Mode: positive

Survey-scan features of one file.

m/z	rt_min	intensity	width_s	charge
641.536	17.74	1.8e2	8	-
491.423	17.75	2.9e2	12	-
533.466	17.75	2.4e2	39	-
564.518	17.75	2.4e2	4	-
615.512	17.75	2.3e2	8	-
561.492	17.75	2.2e2	14	-
543.450	17.75	2.2e2	19	-
410.345	17.75	1.9e2	21	-
508.462	17.75	1.8e2	6	-
529.430	17.76	2.9e2	65	-
475.392	17.76	2.6e2	105	-
527.427	17.76	2.4e2	23	-
575.498	17.76	2.3e2	3	-
467.419	17.76	2.3e2	72	-
585.489	17.76	2.3e2	36	-
603.523	17.76	2.2e2	9	-
569.479	17.76	2.2e2	8	-
523.482	17.76	2.1e2	14	-
522.477	17.76	2.1e2	12	-
536.492	17.76	2.1e2	16	-
542.436	17.76	1.9e2	5	-
700.553	17.77	2.8e2	3	-
477.407	17.77	2.7e2	77	-
479.422	17.77	2.7e2	70	-
493.436	17.77	2.6e2	52	-
521.461	17.77	2.5e2	5	-
587.492	17.77	2.4e2	14	-
501.406	17.77	2.3e2	61	-
644.551	17.77	2.0e2	4	-
534.474	17.77	1.9e2	16	-
604.559	17.77	1.9e2	4	-
602.538	17.77	1.8e2	6	-
505.437	17.77	2.9e2	22	-
535.481	17.77	2.5e2	7	-
607.540	17.77	2.2e2	3	-
599.508	17.77	2.1e2	13	-
589.508	17.77	2.0e2	3	-
590.542	17.77	1.9e2	3	-
555.460	17.77	1.9e2	7	-
646.601	17.77	1.8e2	4	-
489.401	17.78	3.2e2	69	-
531.443	17.78	3.0e2	14	-
463.392	17.78	2.7e2	89	-
465.405	17.78	2.6e2	79	-
451.391	17.78	2.1e2	49	-
481.435	17.78	2.1e2	31	-
537.498	17.78	2.0e2	4	-
556.458	17.78	1.8e2	6	-
486.820	17.79	4.1e2	4	1
146.979	17.79	4.0e2	14	-
527.848	17.79	2.3e2	5	-
336.870	17.81	8.6e2	3	-
338.869	17.81	8.5e2	3	-
266.843	17.81	8.1e2	2	-
112.015	17.81	6.8e2	2	-
334.874	17.81	5.9e2	2	-
105.962	17.81	5.2e2	2	-
100.509	17.81	5.0e2	2	-
310.876	17.81	4.9e2	3	-
140.995	17.81	3.7e2	2	-
467.799	17.81	3.2e2	2	-
102.507	17.82	7.7e2	2	-
111.016	17.82	7.5e2	2	-
121.957	17.82	6.4e2	2	-
139.923	17.82	6.3e2	4	-
141.921	17.82	5.1e2	4	-
103.507	17.82	5.1e2	2	-
192.977	17.82	4.7e2	2	-
123.956	17.82	4.5e2	2	-
194.977	17.82	3.4e2	2	-
104.507	17.82	3.4e2	2	-
107.961	17.82	3.3e2	2	-
287.855	17.82	2.1e2	2	-
342.870	17.82	2.1e2	2	-
182.950	17.83	8.5e2	3	-
241.883	17.83	2.8e2	6	-
145.921	17.83	2.1e2	3	-
302.864	17.83	2.1e2	3	-
180.951	17.83	4.0e2	5	-
184.949	17.83	2.8e2	3	-
172.955	17.84	6.4e2	3	-
223.987	17.84	1.9e2	4	1
144.982	17.85	2.4e2	3	-
110.017	17.88	4.0e2	15	-
186.957	17.88	3.0e2	12	-
158.959	17.90	6.9e2	18	-
149.953	17.90	4.2e2	11	-
153.952	17.90	1.9e2	10	-
128.951	17.91	2.8e2	17	-
258.881	17.93	2.8e2	5	-
182.982	17.94	4.9e2	13	1
130.966	17.94	3.7e2	18	-
295.880	17.94	2.2e2	10	-
258.883	17.97	3.3e2	13	1
111.975	17.97	2.2e2	18	-
154.989	17.98	4.2e2	16	-
287.885	17.98	3.3e2	9	-
141.954	18.03	9.0e2	37	-
113.959	18.03	8.2e2	29	-
246.861	18.07	2.5e2	19	-
